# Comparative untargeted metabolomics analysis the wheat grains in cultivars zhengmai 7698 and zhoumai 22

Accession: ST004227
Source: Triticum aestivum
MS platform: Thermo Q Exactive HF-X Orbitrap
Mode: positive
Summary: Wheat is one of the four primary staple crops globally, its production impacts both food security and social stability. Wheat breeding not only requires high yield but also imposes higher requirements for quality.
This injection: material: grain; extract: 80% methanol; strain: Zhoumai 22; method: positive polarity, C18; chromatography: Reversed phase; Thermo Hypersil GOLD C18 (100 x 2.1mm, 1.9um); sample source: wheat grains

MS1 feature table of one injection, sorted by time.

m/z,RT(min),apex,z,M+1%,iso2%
181.0384,8.07,1.6e7,-,-,-
450.3424,8.07,5.5e6,-,-,-
762.9845,8.07,4.5e6,-,-,-
437.3027,8.08,7.5e6,1,31,-
629.4024,8.08,5.2e6,1,47,-
214.2167,8.08,4.5e6,-,-,-
258.2793,8.08,4.2e6,-,-,-
322.2718,8.09,1.6e7,1,19,-
272.1986,8.09,5.5e6,1,18,-
357.2012,8.09,3.9e6,-,-,-
335.2193,8.10,2.6e7,1,16,-
183.0628,8.10,8.9e6,-,-,-
367.2453,8.10,3.8e6,-,-,-
361.2348,8.11,1.8e7,1,24,-
103.0070,8.11,6.6e6,-,-,-
569.3450,8.11,6.1e6,1,34,-
537.3384,8.11,6.0e6,1,30,-
136.0043,8.11,5.2e6,-,-,-
121.0174,8.11,4.8e6,-,-,-
405.2611,8.12,2.5e7,1,26,-
449.2873,8.12,1.9e7,1,25,-
493.3131,8.12,1.3e7,1,32,-
396.4564,8.12,7.2e6,1,33,-
226.2166,8.13,2.9e7,1,15,-
449.3390,8.13,1.7e7,-,-,-
403.2455,8.13,5.5e6,-,-,-
165.0608,8.13,4.6e6,-,-,-
227.1156,8.13,4.5e6,-,-,-
423.2834,8.16,5.6e6,1,24,-
771.4075,8.16,4.8e6,1,47,-
255.2319,8.16,4.2e6,-,-,-
537.3560,8.17,1.3e7,1,36,6
455.2402,8.18,2.2e7,1,27,-
307.2608,8.18,5.2e6,1,17,-
317.1148,8.19,2.6e7,1,24,-
325.1624,8.19,1.2e7,1,19,-
295.1329,8.19,7.0e6,1,23,-
583.3604,8.19,5.2e6,1,38,-
183.1381,8.19,3.9e6,-,-,-
358.1640,8.20,1.1e7,2,35,-
353.2683,8.20,1.0e7,1,25,-
331.2242,8.20,5.1e6,1,24,-
251.2370,8.20,4.2e6,-,-,-
280.2634,8.21,1.7e7,1,21,-
298.2740,8.21,1.3e7,1,26,-
336.2302,8.21,8.0e6,-,-,-
351.2505,8.21,6.6e6,1,21,-
261.2214,8.21,3.9e6,-,-,-
322.2716,8.22,2.0e7,1,22,-
315.1929,8.22,1.7e7,1,18,-
197.0785,8.22,6.0e6,-,-,-
337.2345,8.22,5.2e6,-,-,-
311.2579,8.22,5.1e6,-,-,-
236.1985,8.23,1.1e7,1,15,-
267.1931,8.23,1.0e7,1,15,-
420.2144,8.23,5.2e6,1,19,-
289.1749,8.23,4.9e6,-,-,-
214.2166,8.24,1.6e7,1,15,-
364.2819,8.25,1.7e7,1,22,-
220.9346,8.25,1.1e7,-,-,-
397.2929,8.25,7.6e6,1,28,-
424.8966,8.25,4.3e6,-,-,-
276.2322,8.26,1.2e7,1,21,-
379.3479,8.29,4.1e6,-,-,-
655.4908,8.29,4.0e6,-,-,-
625.3193,8.30,9.5e6,1,34,-
351.2207,8.30,6.5e6,1,22,-
367.2606,8.31,4.0e6,1,27,-
369.2309,8.32,1.2e7,1,21,-
405.1923,8.32,6.2e6,1,21,-
394.3291,8.32,5.9e6,1,25,-
337.2048,8.33,2.8e7,1,20,-
483.2715,8.33,2.6e7,1,34,5
341.2063,8.33,2.2e7,1,19,-
279.2318,8.33,1.9e7,1,20,-
263.2369,8.33,1.7e7,1,19,-
411.2093,8.33,9.3e6,1,19,-
299.2580,8.33,8.9e6,1,21,-
479.1968,8.33,7.1e6,1,24,-
465.3913,8.33,6.2e6,1,37,-
245.2264,8.33,5.8e6,1,18,-
493.4226,8.33,5.5e6,-,-,-
367.2143,8.33,4.7e6,-,-,-
505.2536,8.33,4.0e6,-,-,-
378.3446,8.34,2.8e7,-,-,-
308.2947,8.34,5.7e6,1,23,-
452.3622,8.37,8.7e6,1,35,-
355.1524,8.38,7.8e6,1,17,-
479.2768,8.38,4.3e6,1,30,-
288.9219,8.40,1.5e7,-,-,-
297.2424,8.40,9.0e6,-,-,-
314.2088,8.40,5.4e6,1,22,-
366.2612,8.41,8.6e6,-,-,-
342.2402,8.41,6.3e6,1,27,-
789.3874,8.42,1.2e7,1,43,13
304.2626,8.42,6.3e6,1,23,-
135.0327,8.43,8.8e6,-,-,-
518.3240,8.44,2.4e7,1,29,5
293.2086,8.45,1.4e7,1,21,-
357.1468,8.45,4.6e6,1,25,-
278.6391,8.45,4.0e6,2,33,-
467.3133,8.46,9.1e6,-,-,-
371.1012,8.46,5.3e6,1,25,-
542.2489,8.46,4.7e6,1,30,-
498.2589,8.47,2.8e7,1,26,5
476.2770,8.47,2.1e7,1,27,-
520.2410,8.47,9.7e6,1,23,-
627.3348,8.47,7.7e6,1,34,-
165.0911,8.47,5.4e6,-,-,-
223.0636,8.48,4.0e6,-,-,-
358.3676,8.49,2.8e7,1,25,-
263.1981,8.49,4.9e6,-,-,-
336.1844,8.50,1.0e7,1,18,-
443.3154,8.50,9.4e6,1,32,-
465.2977,8.50,8.6e6,1,33,-
463.2817,8.50,8.2e6,1,30,-
430.9136,8.50,6.1e6,-,-,-
359.1718,8.51,3.0e7,2,36,-
235.2057,8.51,1.4e7,1,17,-
217.1951,8.51,6.5e6,1,20,-
439.3183,8.51,5.7e6,1,32,-
245.2263,8.51,5.2e6,-,-,-
373.2733,8.51,4.8e6,1,27,-
256.0791,8.51,3.9e6,-,-,-
353.2683,8.52,1.4e7,1,23,-
337.2735,8.52,1.2e7,1,22,-
263.2369,8.52,1.2e7,1,22,-
769.3587,8.52,1.1e7,1,36,-
295.2243,8.52,9.3e6,1,21,-
763.3416,8.52,8.6e6,1,36,-
395.2555,8.52,8.5e6,1,26,-
277.1377,8.52,7.8e6,2,34,-
355.2840,8.52,7.5e6,1,25,-
675.5165,8.52,6.7e6,1,40,-
185.1149,8.52,5.8e6,-,-,-
431.3881,8.52,5.6e6,-,-,-
661.3780,8.52,5.6e6,1,35,-
499.3248,8.52,5.5e6,1,33,-
261.2213,8.52,5.1e6,-,-,-
785.3235,8.52,4.7e6,1,36,-
605.2909,8.52,4.6e6,-,-,-
696.4155,8.52,4.5e6,1,50,-
413.2657,8.52,4.4e6,-,-,-
502.2901,8.53,8.7e6,1,28,-
480.3080,8.53,6.6e6,1,26,-
376.3057,8.53,4.0e6,-,-,-
599.2739,8.53,3.9e6,-,-,-
757.5566,8.54,9.6e6,-,-,-
451.3182,8.54,4.1e6,1,32,-
441.2980,8.54,3.9e6,1,31,-
303.1842,8.55,1.1e7,1,16,-
308.2195,8.56,9.8e6,1,17,-
465.2818,8.56,4.2e6,-,-,-
331.2242,8.57,6.8e6,1,19,-
333.2399,8.58,2.4e7,1,20,-
585.3760,8.58,7.4e6,1,36,-
226.9515,8.60,2.8e7,-,-,-
314.3415,8.60,1.3e7,1,22,-
317.2085,8.60,9.8e6,1,19,-
675.4224,8.60,6.7e6,-,-,-
399.1786,8.61,7.7e6,1,18,-
307.2243,8.62,7.6e6,1,15,-
294.2415,8.62,5.0e6,-,-,-
349.2347,8.63,8.1e6,1,16,-
465.3338,8.64,2.0e7,1,34,-
395.3670,8.64,1.2e7,-,-,-
468.3081,8.65,2.7e7,1,23,-
316.2245,8.65,1.4e7,1,20,-
782.4725,8.65,8.2e6,-,-,-
425.1091,8.65,7.5e6,1,31,-
760.4884,8.65,2.1e7,1,48,16
756.5533,8.65,2.1e7,-,-,-
322.2738,8.65,1.6e7,1,27,-
352.2455,8.65,9.9e6,1,20,-
602.2762,8.65,9.2e6,1,29,-
850.5537,8.65,7.7e6,1,52,-
597.4869,8.65,5.1e6,-,-,-
194.1151,8.65,4.5e6,-,-,-
313.1772,8.65,4.2e6,-,-,-
551.3545,8.65,3.9e6,-,-,-
608.2931,8.66,2.2e7,1,28,6
278.6390,8.66,2.2e7,2,28,-
529.2535,8.66,9.2e6,1,29,-
323.2555,8.66,8.1e6,1,22,-
624.2586,8.66,4.3e6,-,-,-
424.4873,8.66,4.2e6,-,-,-
780.5504,8.67,2.3e7,-,-,-
778.5350,8.67,2.3e7,1,44,-
481.2322,8.67,1.9e7,1,26,-
507.2718,8.67,1.3e7,1,29,-
553.2980,8.67,7.8e6,1,24,-
551.2355,8.67,5.7e6,-,-,-
104.1073,8.67,5.5e6,-,-,-
419.2764,8.67,5.3e6,-,-,-
617.8300,8.68,6.0e6,2,54,-
570.3199,8.68,4.0e6,-,-,-
245.2263,8.69,2.0e7,1,25,-
696.4154,8.69,1.7e7,1,43,11
717.3421,8.69,1.3e7,1,34,12
698.3634,8.69,1.1e7,2,86,-
